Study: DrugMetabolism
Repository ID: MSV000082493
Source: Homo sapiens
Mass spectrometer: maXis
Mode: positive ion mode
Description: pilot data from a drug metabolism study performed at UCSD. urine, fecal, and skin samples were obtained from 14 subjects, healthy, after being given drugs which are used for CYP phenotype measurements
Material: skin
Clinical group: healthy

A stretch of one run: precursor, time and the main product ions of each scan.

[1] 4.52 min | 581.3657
87.039, 1
89.057, 1
117.089, 1
124.077, 1
133.085, 2
146.095, 1
165.081, 1
166.087, 1
177.113, 1
193.117, 1
210.121, 1
221.139, 1
247.204, 1
276.161, 1
299.248, 1
363.169, 1
407.205, 1
519.258, 1
578.337, 1
578.425, 1
578.663, 1
579.002, 2
579.278, 1
579.345, 2
581.365, 100

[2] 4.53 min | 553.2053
89.054, 2
102.065, 2
106.047, 2
121.062, 1
124.076, 3
133.083, 2
144.070, 1
146.090, 2
177.111, 1
188.101, 1
203.000, 1
211.102, 1
240.770, 1
245.805, 1
247.207, 2
253.148, 1
261.109, 1
293.209, 2
319.185, 1
333.092, 7
388.307, 5
389.311, 2
390.313, 1
431.167, 3
432.172, 3
473.351, 1
493.236, 1
495.276, 1
537.318, 1
549.994, 1
550.315, 1
551.000, 2
551.264, 1
551.322, 20
551.656, 16
553.204, 100

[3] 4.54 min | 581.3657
80.048, 1
87.039, 1
89.057, 2
102.063, 1
117.088, 1
121.062, 3
133.083, 9
144.073, 3
155.097, 3
165.089, 1
166.088, 3
168.103, 1
177.109, 4
178.091, 1
188.098, 1
190.114, 1
199.119, 1
210.116, 2
221.130, 1
232.132, 1
254.145, 2
276.154, 1
291.231, 1
298.168, 1
365.132, 1
407.192, 1
451.234, 1
479.245, 1
495.255, 1
578.358, 2
578.663, 8
578.998, 3
579.253, 1
579.345, 4
579.671, 1
581.363, 100

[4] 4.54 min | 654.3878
89.055, 12
117.089, 3
124.081, 2
127.144, 2
133.082, 9
144.076, 4
146.091, 2
155.102, 2
166.090, 5
177.110, 12
178.114, 3
188.102, 5
199.123, 2
210.114, 5
221.139, 6
247.201, 2
265.172, 2
276.157, 2
289.190, 2
291.230, 4
311.201, 2
335.165, 3
353.175, 6
355.230, 2
363.180, 2
365.141, 3
407.208, 4
451.236, 2
616.400, 2
651.331, 2
651.394, 3
652.043, 11
652.378, 16
652.728, 11
652.806, 2
654.385, 100

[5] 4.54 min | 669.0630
85.097, 9
89.055, 5
124.077, 8
133.083, 15
142.089, 4
144.075, 3
146.091, 5
163.073, 5
165.090, 4
166.087, 7
177.111, 11
178.116, 3
188.102, 6
210.118, 3
218.121, 4
233.126, 3
243.147, 4
254.137, 6
265.165, 3
276.158, 4
287.170, 4
291.234, 6
325.191, 4
327.248, 4
333.211, 6
355.228, 6
362.134, 6
365.134, 4
367.142, 5
451.225, 9
662.070, 4
666.071, 4
666.409, 3
667.057, 21
667.406, 13
669.060, 100

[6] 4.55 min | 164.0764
105.029, 100
106.033, 12
164.076, 34

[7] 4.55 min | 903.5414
87.039, 1
89.054, 2
133.083, 2
144.075, 1
165.091, 1
166.087, 1
175.093, 1
177.108, 2
188.103, 1
191.105, 1
193.122, 1
199.125, 1
221.136, 1
232.132, 1
247.205, 1
248.213, 1
254.145, 1
265.163, 1
291.234, 1
309.192, 1
439.263, 1
451.236, 1
495.258, 1
727.432, 1
727.928, 1
860.981, 1
870.539, 2
871.038, 1
892.541, 1
893.051, 1
899.588, 1
900.089, 1
900.527, 3
901.060, 9
901.557, 12
903.539, 100

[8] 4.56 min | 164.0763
105.029, 100
106.033, 13
164.076, 34

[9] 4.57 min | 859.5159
87.037, 1
89.054, 3
117.087, 1
131.069, 1
133.082, 4
144.074, 1
146.092, 1
166.089, 1
175.099, 1
177.112, 2
188.100, 1
190.116, 1
210.116, 1
221.136, 2
232.127, 1
247.202, 1
265.166, 1
291.231, 3
292.238, 1
311.209, 1
407.201, 1
451.230, 1
495.257, 1
826.508, 1
827.007, 1
827.500, 1
848.514, 1
855.557, 1
855.646, 1
856.501, 3
857.032, 11
857.535, 11
859.513, 100

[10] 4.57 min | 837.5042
85.096, 1
87.039, 1
89.056, 2
131.067, 1
133.083, 6
144.072, 1
146.092, 1
155.096, 1
166.087, 1
168.106, 1
175.095, 1
177.110, 3
178.115, 1
188.102, 1
199.126, 1
210.118, 1
221.138, 2
243.151, 1
247.206, 2
254.140, 1
265.164, 1
287.182, 1
291.231, 2
311.200, 1
353.215, 1
437.204, 1
495.258, 1
701.393, 1
804.498, 1
805.000, 1
805.496, 1
827.023, 1
834.491, 3
835.019, 11
835.519, 9
837.499, 100

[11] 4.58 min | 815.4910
87.038, 1
89.055, 4
102.064, 1
117.085, 1
127.145, 1
131.068, 1
133.083, 7
144.074, 1
146.092, 1
155.095, 1
166.090, 1
175.092, 1
177.110, 4
188.102, 1
199.124, 2
210.114, 1
221.138, 4
243.149, 1
247.206, 2
265.162, 2
291.233, 3
309.192, 1
331.202, 1
333.212, 1
335.257, 1
407.204, 1
451.232, 1
495.255, 1
782.481, 1
782.977, 1
783.490, 1
804.490, 1
812.478, 4
813.008, 11
813.506, 13
815.488, 100

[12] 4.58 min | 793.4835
87.038, 2
89.054, 5
117.087, 1
121.061, 2
124.078, 1
127.144, 1
131.067, 1
133.083, 10
144.074, 1
146.091, 1
155.098, 1
166.088, 1
177.110, 5
188.102, 1
199.124, 1
221.136, 3
243.151, 2
247.206, 3
265.163, 2
291.231, 5
292.237, 1
309.192, 1
335.262, 1
353.217, 1
373.202, 2
407.213, 1
451.231, 1
453.159, 1
495.252, 1
750.425, 1
760.465, 1
760.970, 1
790.465, 5
790.987, 11
791.493, 9
793.473, 100
